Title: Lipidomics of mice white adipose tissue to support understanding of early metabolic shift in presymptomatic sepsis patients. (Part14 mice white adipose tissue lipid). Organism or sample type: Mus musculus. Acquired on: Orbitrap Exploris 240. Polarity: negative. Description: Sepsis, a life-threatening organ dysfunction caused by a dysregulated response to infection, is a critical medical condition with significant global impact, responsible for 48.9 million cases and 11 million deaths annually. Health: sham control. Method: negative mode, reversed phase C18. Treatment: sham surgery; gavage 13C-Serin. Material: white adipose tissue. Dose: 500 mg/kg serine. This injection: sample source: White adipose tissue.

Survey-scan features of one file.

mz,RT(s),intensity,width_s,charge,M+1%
299.002,362,3.0e5,77,-,-
746.541,363,2.4e5,7,1,51
207.976,363,1.8e5,72,-,-
580.239,363,2.5e5,4,1,35
669.469,363,2.3e5,18,1,27
504.135,363,2.1e5,75,-,-
892.531,363,1.6e5,7,1,63
746.169,364,6.5e5,4,1,50
864.070,364,4.8e5,4,1,59
845.146,364,4.4e5,5,1,76
828.564,364,4.4e5,6,1,44
570.210,364,2.7e5,5,1,33
854.042,364,2.4e5,4,1,62
383.353,364,2.0e5,5,-,-
719.149,365,3.6e5,5,1,70
874.099,365,3.5e5,4,1,64
918.547,365,3.2e5,7,1,45
980.517,365,2.3e5,6,1,41
600.220,365,1.5e5,12,-,-
593.122,366,7.3e5,6,1,44
732.518,366,2.5e5,8,-,-
834.585,366,1.9e5,3,-,-
684.172,366,1.4e5,5,1,62
708.518,367,7.5e5,7,1,39
570.473,367,2.6e5,6,-,-
1058.130,367,1.4e5,3,-,-
989.110,367,1.3e5,3,-,-
786.529,367,8.7e5,5,1,42
973.098,367,2.9e5,9,-,-
991.192,367,2.1e5,8,-,-
920.183,367,1.9e5,9,-,-
1044.120,367,1.6e5,10,-,-
1005.094,367,1.5e5,3,-,-
766.569,367,1.5e5,5,-,-
964.111,368,4.6e5,10,1,76
1019.083,368,4.5e5,10,-,-
921.105,368,3.0e5,6,-,-
974.138,368,2.9e5,8,1,84
995.049,368,2.8e5,9,-,-
997.161,368,2.6e5,7,-,-
999.160,368,2.0e5,8,-,-
981.074,368,1.4e5,9,-,-
736.491,368,9.6e5,7,1,55
1026.112,368,5.7e5,8,1,74
831.547,368,5.3e5,6,-,-
859.533,368,3.4e5,6,1,56
931.134,368,3.0e5,6,-,-
939.159,368,2.9e5,8,-,-
745.501,368,2.5e5,6,-,-
941.158,368,2.4e5,6,-,-
921.179,368,2.0e5,8,1,62
201.071,368,1.9e5,8,-,-
529.391,368,1.7e5,8,-,-
997.047,368,1.6e5,8,-,-
227.492,368,1.5e5,8,-,-
899.532,368,1.4e5,6,-,-
203.087,369,8.2e5,16,-,-
1016.085,369,5.8e5,9,1,97
923.105,369,4.0e5,5,1,54
778.559,369,3.4e5,10,1,59
893.518,369,3.1e5,5,1,50
989.208,369,2.9e5,6,1,82
876.576,369,2.3e5,6,-,-
902.215,369,2.2e5,7,-,-
720.520,369,1.7e5,6,-,-
803.104,369,1.6e5,7,-,-
821.519,369,1.6e5,8,-,-
753.532,369,1.5e5,8,-,-
1046.118,369,1.5e5,8,-,-
979.076,369,1.5e5,8,-,-
991.108,369,1.4e5,8,-,-
903.211,370,9.5e5,6,1,86
994.048,370,3.5e5,9,-,-
608.245,370,2.9e5,6,-,-
998.161,370,2.8e5,7,-,-
1020.082,370,2.7e5,9,1,65
992.049,370,2.3e5,8,1,80
656.465,370,2.2e5,11,1,48
992.190,370,2.2e5,9,-,-
922.105,370,2.1e5,6,-,-
954.075,370,1.9e5,9,-,-
893.154,370,7.2e5,7,1,66
1028.112,370,4.3e5,7,1,74
981.130,370,4.1e5,8,1,34
940.160,370,3.4e5,6,-,-
832.550,370,3.3e5,8,-,-
203.082,370,3.2e5,8,-,-
389.094,370,2.6e5,6,-,-
932.133,370,2.4e5,7,1,82
919.183,370,1.9e5,8,-,-
804.106,370,1.5e5,10,-,-
961.506,370,1.4e5,8,-,-
990.110,370,1.4e5,7,-,-
1045.120,371,2.5e5,7,-,-
996.047,371,2.2e5,10,-,-
897.153,371,1.7e5,6,-,-
805.102,371,1.3e5,4,-,-
762.531,372,4.8e5,8,-,-
848.438,373,4.1e5,7,1,59
854.455,373,1.8e5,6,-,-
